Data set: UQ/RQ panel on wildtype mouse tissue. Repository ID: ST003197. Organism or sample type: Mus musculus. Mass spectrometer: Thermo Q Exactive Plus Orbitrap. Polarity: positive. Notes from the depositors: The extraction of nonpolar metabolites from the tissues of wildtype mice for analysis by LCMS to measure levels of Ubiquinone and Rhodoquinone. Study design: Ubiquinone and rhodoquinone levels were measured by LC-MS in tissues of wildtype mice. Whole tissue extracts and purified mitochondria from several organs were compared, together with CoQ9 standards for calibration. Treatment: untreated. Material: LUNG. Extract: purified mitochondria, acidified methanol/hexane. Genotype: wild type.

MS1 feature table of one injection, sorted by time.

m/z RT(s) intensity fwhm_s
968.672 253 2.7e4 5
697.509 253 2.5e4 9
895.695 253 2.5e4 4
641.476 253 2.5e4 7
827.596 253 2.4e4 7
683.519 253 2.3e4 9
812.637 253 2.1e4 6
861.495 253 2.0e4 9
914.649 253 2.0e4 8
693.021 253 1.9e4 17
850.638 253 1.6e4 6
769.592 253 1.6e4 4
889.641 253 1.5e4 6
810.569 253 3.8e4 6
698.541 253 3.4e4 11
787.590 253 3.3e4 5
904.691 253 2.8e4 8
925.661 253 2.8e4 11
762.581 253 2.5e4 7
669.405 253 2.5e4 8
868.144 253 2.4e4 10
939.503 253 2.4e4 6
679.008 253 2.3e4 11
894.687 253 2.0e4 22
863.622 253 2.0e4 7
819.605 253 2.0e4 6
646.471 253 1.8e4 2
870.680 253 1.6e4 5
824.107 253 1.6e4 10
751.065 253 1.5e4 8
639.363 253 1.3e4 10
840.665 254 4.1e4 7
610.510 254 3.8e4 2
879.284 254 3.7e4 11
679.472 254 3.6e4 3
734.569 254 3.5e4 16
904.700 254 3.0e4 7
839.648 254 2.9e4 10
654.338 254 2.9e4 3
775.588 254 2.9e4 12
